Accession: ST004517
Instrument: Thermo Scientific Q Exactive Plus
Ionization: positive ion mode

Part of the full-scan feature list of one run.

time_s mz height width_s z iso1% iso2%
641 577.8496 2.1e6 3 2 84 -
641 582.8589 9.6e5 3 - - -
641 563.8398 9.3e5 3 1 18 -
641 567.8456 9.2e5 5 2 57 -
641 572.3536 8.8e5 6 - - -
641 195.1378 8.5e5 11 1 11 -
641 563.5891 8.3e5 6 2 71 -
641 572.1021 8.2e5 6 2 69 -
641 587.1155 8.1e5 3 - - -
641 559.5830 8.0e5 5 - - -
641 568.0962 7.6e5 5 - - -
641 559.3325 7.5e5 9 2 70 -
641 578.6026 7.3e5 3 - - -
641 462.6823 6.2e5 3 - - -
641 462.4813 5.8e5 3 - - -
641 557.8393 5.8e5 6 2 60 -
641 230.1751 5.7e5 11 - - -
641 524.2818 5.7e5 5 2 53 -
641 558.0908 5.5e5 6 2 42 -
641 466.0873 5.2e5 3 - - -
641 213.1484 4.8e5 11 - - -
641 465.8868 4.8e5 3 - - -
641 466.2879 4.7e5 3 - - -
641 598.8344 2.0e6 4 2 65 -
641 605.7087 1.8e6 4 3 81 -
641 590.3212 1.2e6 4 2 71 -
641 600.0331 6.6e5 3 - - -
641 588.6823 4.7e5 4 3 107 -
641 581.0178 4.7e5 6 - - -
642 163.0389 2.0e6 6 1 9 -
643 589.1073 2.0e6 3 2 36 -
643 601.8772 1.9e6 4 2 45 -
643 587.6157 1.9e6 6 - - -
643 597.6206 1.9e6 4 - - -
643 593.3640 1.9e6 4 2 36 -
643 601.6264 1.8e6 3 2 73 -
643 606.6352 1.8e6 4 - - -
643 587.3648 1.6e6 6 2 75 -
643 593.1131 1.6e6 4 2 87 -
643 597.3697 1.5e6 4 2 86 -
643 588.8562 1.5e6 3 2 89 -
643 471.4875 8.8e5 3 - - -
643 574.8462 8.5e5 5 - - -
643 474.8926 8.3e5 3 - - -
643 579.1027 7.7e5 5 - - -
643 570.3388 7.0e5 6 2 54 -
643 574.5961 7.0e5 6 2 64 -
643 488.3132 7.0e5 4 - - -
643 471.2869 6.9e5 3 - - -
643 570.5897 6.7e5 5 - - -
643 583.3599 6.7e5 6 - - -
643 474.6921 6.3e5 4 - - -
643 598.1221 6.2e5 4 - - -
643 478.2980 5.9e5 3 - - -
643 488.5139 5.8e5 4 - - -
643 481.7033 5.8e5 4 - - -
643 588.1176 5.6e5 6 - - -
643 462.2329 5.4e5 5 - - -
643 471.6879 5.2e5 3 - - -
643 488.7145 5.1e5 3 - - -
643 569.0972 5.1e5 6 - - -
643 475.0934 4.8e5 4 - - -
644 231.1492 1.1e6 5 1 15 -
644 609.0334 4.6e5 4 - - -
645 620.3845 1.4e6 10 3 88 -
645 563.8231 9.0e5 6 - - -
645 592.3243 8.0e5 8 2 56 -
645 595.6933 4.6e5 6 3 78 -
645 616.8895 3.7e6 4 2 87 -
645 598.6222 1.8e6 6 - - -
645 612.8839 1.8e6 4 - - -
645 604.3705 1.7e6 3 1 37 -
645 608.6272 1.7e6 4 2 39 -
645 497.3190 1.6e6 3 - - -
645 620.8476 1.6e6 4 2 61 -
645 598.3715 1.6e6 6 2 72 -
645 612.6330 1.5e6 3 2 79 -
645 617.6419 1.5e6 4 - - -
645 600.1138 1.5e6 4 2 40 -
645 497.1185 1.4e6 3 - - -
645 599.8627 1.3e6 3 2 84 -
645 608.3761 1.3e6 4 2 89 -
645 604.1198 1.2e6 4 2 90 -
645 497.5196 1.2e6 4 - - -
645 612.3344 9.9e5 4 2 53 -
645 483.6980 9.8e5 3 - - -
645 480.2926 9.4e5 3 - - -
645 594.3628 8.1e5 7 - - -
645 480.0921 8.1e5 3 1 14 -
645 581.5963 7.1e5 5 - - -
645 594.1151 6.8e5 6 2 59 -
645 590.1092 6.7e5 4 - - -
645 487.1032 6.7e5 3 - - -
645 483.4973 6.7e5 4 - - -
645 585.6021 6.7e5 4 2 54 -
645 599.1241 6.4e5 5 - - -
645 589.8590 6.4e5 6 2 87 -
645 497.7201 6.3e5 3 - - -
645 493.9137 6.2e5 4 - - -
645 480.4932 6.2e5 3 - - -
645 490.5085 6.1e5 3 - - -
645 490.3079 5.8e5 3 - - -
645 613.3856 5.6e5 4 - - -
645 585.8537 5.6e5 4 - - -
645 604.8721 5.4e5 4 2 117 -
645 486.9026 5.3e5 4 - - -
645 483.8985 5.2e5 4 - - -
645 581.3486 5.1e5 9 2 64 -
645 580.1035 4.7e5 6 2 36 -
645 494.1145 4.7e5 3 - - -
646 609.3278 2.3e6 6 1 36 7
647 506.1241 3.2e6 4 - - -
647 627.8958 2.9e6 4 2 83 -
647 615.3770 1.3e6 4 - - -
647 628.6481 1.3e6 4 - - -
647 619.6335 1.2e6 4 2 42 -
647 611.1200 1.1e6 4 2 47 -
647 635.0595 1.0e6 4 3 108 -
647 619.3831 9.9e5 4 2 87 -
647 502.7189 9.2e5 4 - - -
647 615.1261 8.9e5 4 2 105 -
647 610.8691 8.5e5 4 2 96 -
647 442.3158 7.5e5 4 - - -
647 502.5183 6.8e5 4 - - -
647 496.1091 5.7e5 4 - - -
647 495.7077 5.6e5 4 - - -
647 371.2578 5.5e5 4 - - -
647 502.9197 4.7e5 4 - - -
647 591.1100 4.6e5 6 - - -
648 628.1467 3.6e6 4 - - -
648 505.9235 2.4e6 4 - - -
648 403.3203 2.1e6 4 1 29 -
648 506.3247 2.0e6 4 - - -
648 609.6287 1.7e6 6 - - -
648 609.3779 1.3e6 6 2 93 -
648 623.8903 1.2e6 4 - - -
648 385.3097 1.2e6 3 1 28 -
648 506.5253 1.0e6 4 - - -
648 623.6394 1.0e6 4 2 106 -
648 492.5031 9.2e5 4 - - -
648 456.3678 8.8e5 3 1 28 -
648 492.3016 8.0e5 3 1 27 -
648 489.0979 7.4e5 4 - - -
648 495.9083 7.0e5 4 - - -
648 492.7037 6.8e5 4 - - -
648 499.3132 6.7e5 4 - - -
648 488.8971 6.1e5 4 - - -
648 596.8593 5.9e5 5 1 26 -
648 489.2984 5.7e5 4 - - -
648 610.1305 5.4e5 5 - - -
648 499.1131 5.0e5 4 - - -
648 615.8785 4.8e5 4 2 116 -
648 499.5141 4.7e5 4 - - -
648 480.8034 4.6e5 5 2 59 -
649 651.3737 3.9e6 5 2 73 -
649 642.8605 1.3e6 5 2 68 -
649 634.3471 8.1e5 4 2 71 -
649 614.3375 6.4e5 8 2 68 -
650 514.9294 3.5e6 3 - - -
650 514.7288 2.9e6 3 - - -
650 515.1300 2.7e6 3 - - -
650 639.1533 2.7e6 3 - - -
650 638.9026 2.3e6 4 2 93 -
650 620.6352 1.5e6 5 2 38 -
650 511.5242 1.4e6 3 - - -
650 626.3833 1.4e6 3 - - -
650 634.8965 1.3e6 3 2 89 -
650 501.3081 1.2e6 3 - - -
650 630.6402 1.2e6 4 - - -
650 508.1189 1.2e6 3 - - -
650 497.9031 1.2e6 3 - - -
650 626.1329 1.1e6 3 2 81 -
650 515.3306 1.1e6 4 - - -
650 622.1267 1.1e6 3 2 44 -
650 585.8356 9.8e5 5 2 37 -
650 511.3233 9.8e5 3 - - -
650 620.8859 9.8e5 6 - - -
650 497.7025 9.2e5 3 - - -
650 634.6458 9.2e5 3 2 99 -
650 639.6549 9.2e5 3 - - -
650 630.3891 9.0e5 3 2 93 -
650 621.8756 8.8e5 4 2 88 -
650 504.7137 8.7e5 4 - - -
650 501.1076 8.7e5 4 - - -
650 508.3196 8.5e5 3 - - -
650 501.5089 7.7e5 4 - - -
650 504.5130 7.7e5 3 - - -
650 511.7248 7.7e5 4 - - -
650 507.9184 6.5e5 4 - - -
650 498.1037 6.4e5 3 - - -
650 504.9143 6.2e5 4 - - -
650 515.5312 5.4e5 3 - - -
650 626.8849 4.8e5 4 - - -
650 601.8653 4.6e5 6 2 88 -
650 498.3043 4.6e5 3 - - -
650 501.7096 4.5e5 3 - - -
650 649.7350 7.9e5 3 3 91 -
650 491.8100 7.0e5 5 2 51 -
650 492.0608 6.1e5 4 - - -
650 612.1226 4.5e5 5 - - -
651 508.7198 5.0e5 6 - - -
652 523.7346 3.3e6 3 - - -
652 523.9352 2.6e6 4 - - -
652 523.5340 2.4e6 4 1 6 26
652 650.1598 1.8e6 3 2 44 -
652 649.9090 1.7e6 3 2 82 -
652 524.1357 1.3e6 3 - - -
652 510.1135 1.2e6 3 - - -
652 506.7084 1.2e6 3 - - -
652 520.3294 1.2e6 4 - - -
652 513.5189 1.0e6 3 - - -
652 631.6418 1.0e6 6 2 49 -
652 510.3139 9.2e5 3 - - -
652 637.3901 9.0e5 4 - - -
652 509.9128 9.0e5 3 - - -
652 506.5076 8.9e5 3 1 29 -
652 631.3911 8.9e5 6 2 84 -
652 633.1335 8.6e5 3 2 47 -
652 506.9089 8.1e5 3 - - -
652 645.9033 8.0e5 4 2 43 -
652 632.8821 7.8e5 3 2 87 -
652 516.9239 7.7e5 4 - - -
652 517.1248 7.7e5 3 1 37 -
652 520.1286 7.6e5 4 - - -
652 513.3181 7.3e5 4 - - -
652 520.5299 7.2e5 4 - - -
652 516.7233 7.2e5 3 - - -
652 641.6466 7.1e5 5 2 50 -
652 637.1391 6.9e5 3 2 101 -
652 513.7194 6.7e5 4 - - -
652 641.3955 6.1e5 4 2 119 -
652 645.6524 5.9e5 3 2 104 -
652 508.9203 5.7e5 5 - - -
652 524.3363 5.2e5 4 - - -
652 507.1096 4.9e5 3 - - -
652 517.3256 4.8e5 2 - - -
652 627.1345 4.5e5 5 2 78 -
652 513.9201 4.5e5 3 - - -
653 673.3868 3.8e6 4 2 64 -
653 664.8736 1.3e6 4 2 74 -
653 656.3602 8.3e5 4 2 56 -
653 664.4105 7.0e5 9 3 85 -
653 636.3506 6.2e5 7 2 66 -
653 598.8346 6.1e5 6 2 54 -
653 506.2591 5.2e5 4 - - -
653 614.6152 5.1e5 4 - - -
653 627.3855 4.8e5 5 - - -
653 618.8725 4.7e5 5 1 29 -
654 532.5399 4.0e6 4 - - -
654 532.3392 3.3e6 4 - - -
654 532.7404 3.0e6 4 - - -
654 250.1120 1.9e6 3 1 10 -
654 661.1664 1.9e6 4 2 40 -
654 532.9409 1.6e6 4 - - -
654 607.3478 1.5e6 6 2 60 -
654 660.9155 1.3e6 4 2 91 -
654 529.1346 1.2e6 4 - - -
654 515.5135 1.1e6 4 - - -
654 518.9188 1.1e6 4 - - -
654 525.7292 1.1e6 4 - - -
654 528.9337 9.7e5 3 - - -
654 642.6483 9.6e5 5 2 45 -
654 522.3239 9.2e5 4 - - -
654 519.1195 8.6e5 4 - - -
654 502.8163 8.4e5 4 2 53 -
654 529.3353 8.3e5 4 - - -
654 525.9300 8.2e5 4 - - -
654 503.0673 8.0e5 4 2 31 -
654 522.5247 7.8e5 4 - - -
654 656.9095 6.8e5 4 2 45 -
654 533.1417 6.5e5 4 - - -
654 652.6532 6.4e5 4 - - -
654 648.3964 6.4e5 4 2 49 -
654 652.4025 5.9e5 4 2 82 -
654 644.1399 5.4e5 4 2 48 -
654 656.6592 5.2e5 4 2 90 -
654 648.1458 4.9e5 4 2 108 -
654 515.9149 4.5e5 3 - - -
654 515.3129 9.3e5 4 - - -
654 518.7180 9.3e5 4 1 30 -
654 515.7143 8.8e5 4 - - -
654 517.7257 7.7e5 4 - - -
654 522.1235 6.2e5 4 - - -
654 517.5249 5.6e5 6 - - -
654 277.1434 5.5e5 4 - - -
654 519.3201 5.2e5 4 - - -
654 643.8888 5.0e5 4 2 92 -
654 638.3895 4.9e5 8 - - -
654 517.9265 4.6e5 6 - - -
656 541.3450 3.6e6 3 - - -
656 695.3999 3.0e6 5 2 73 -
656 541.1442 2.9e6 3 - - -
656 541.5455 2.9e6 3 - - -
656 541.7461 1.6e6 3 - - -
656 527.7237 1.3e6 3 - - -
656 672.1729 1.2e6 4 2 52 -
656 537.9400 1.2e6 4 - - -
656 671.9221 1.1e6 3 2 90 -
656 524.3188 1.1e6 4 - - -
656 538.1403 1.1e6 3 - - -
656 514.0738 9.8e5 4 - - -
656 686.8867 9.6e5 4 2 66 -
656 527.5231 9.3e5 4 1 28 -
656 531.1292 9.1e5 5 - - -
656 534.5344 9.1e5 3 - - -
656 524.1180 9.0e5 3 - - -
656 524.5193 9.0e5 4 - - -
656 537.7393 8.9e5 3 - - -
656 513.8230 8.7e5 5 2 89 -
656 653.6548 8.7e5 5 - - -
656 527.9246 8.6e5 3 - - -
656 314.2323 8.6e5 4 - - -
656 530.9286 8.2e5 3 - - -
656 534.3338 7.4e5 3 - - -
656 541.9468 6.7e5 3 - - -
656 526.3303 6.5e5 6 - - -
656 653.4042 6.4e5 5 2 104 -
656 534.7351 6.3e5 4 - - -
656 531.3298 6.2e5 3 - - -
656 663.6599 5.8e5 3 - - -
656 524.7202 5.5e5 5 - - -
656 667.9165 5.5e5 4 - - -
656 659.4032 5.4e5 4 1 51 -
656 655.1462 5.1e5 3 2 49 -
656 678.3732 5.1e5 5 2 78 -
656 528.1251 4.8e5 4 - - -
656 531.5302 4.7e5 3 - - -
656 538.3410 4.7e5 3 - - -
656 663.4095 4.5e5 3 2 87 -
656 667.6654 4.5e5 3 2 90 -
657 629.3608 1.5e6 5 2 60 -
657 354.2484 1.2e6 10 1 18 -
657 526.5305 1.2e6 5 - - -
657 526.7314 6.7e5 5 - - -
657 337.2218 5.3e5 10 1 15 -
658 550.1500 4.3e6 4 - - -
658 550.3505 3.4e6 3 - - -
658 549.9494 3.1e6 4 - - -
658 550.5511 1.6e6 3 - - -
658 546.7447 1.4e6 4 - - -
658 543.3394 1.4e6 3 - - -
658 536.5287 1.4e6 4 - - -
658 402.2845 1.3e6 3 1 22 -
658 539.9342 1.3e6 4 - - -
658 532.9228 1.2e6 4 - - -
658 546.5441 1.2e6 4 - - -
658 533.1237 1.2e6 4 - - -
658 536.3277 1.1e6 3 - - -
658 683.1793 1.1e6 4 2 58 -
658 533.3243 1.1e6 4 - - -
658 536.7295 1.1e6 4 - - -
658 546.9456 1.0e6 4 - - -
658 682.9285 9.7e5 3 2 105 -
658 543.5401 9.1e5 4 - - -
658 540.1347 8.8e5 3 - - -
658 535.1351 8.7e5 5 - - -
658 543.1385 8.0e5 4 - - -
658 536.9302 7.7e5 4 - - -
658 539.7337 7.7e5 4 - - -
658 550.7518 7.4e5 3 - - -
658 513.2975 6.8e5 2 - - -
658 347.2425 6.3e5 4 - - -
658 670.1584 6.2e5 2 2 58 -
658 666.1524 6.1e5 3 - - -
658 533.5250 5.8e5 4 - - -
658 547.1463 5.6e5 4 - - -
658 620.8475 5.5e5 5 2 61 -
658 678.9220 5.4e5 4 2 70 -
658 674.6660 5.3e5 3 - - -
658 540.3355 4.9e5 4 - - -
658 294.1545 4.7e5 6 - - -
658 665.9015 4.6e5 4 2 97 -
658 589.3011 2.4e6 3 1 34 -
658 535.3358 1.1e6 5 - - -
658 525.0801 8.7e5 5 2 32 -
658 524.8294 8.6e5 4 2 80 -
658 535.5366 7.8e5 5 - - -
658 664.6611 5.9e5 6 2 43 -
658 670.4093 5.4e5 4 1 47 -
658 664.9119 4.8e5 6 - - -
659 717.4127 2.8e6 5 2 70 -
659 559.3568 1.7e6 4 - - -
659 555.5505 1.5e6 4 - - -
659 548.7396 1.2e6 4 - - -
659 555.7513 1.2e6 4 - - -
659 552.1448 1.0e6 4 - - -
659 484.2866 9.7e5 5 3 70 -
659 708.8997 8.2e5 5 2 89 -
659 555.9520 6.6e5 4 - - -
659 693.9347 6.1e5 4 2 129 -
659 542.3310 5.4e5 5 - - -
659 700.3861 4.6e5 4 2 75 -
659 681.6668 4.5e5 4 - - -
660 558.9556 3.8e6 4 - - -
660 558.7550 2.8e6 4 - - -
660 559.1562 2.7e6 4 - - -
660 84.0809 1.4e6 285 - - -
660 541.9290 1.3e6 4 - - -
660 545.3341 1.3e6 4 - - -
660 544.1410 1.1e6 5 - - -
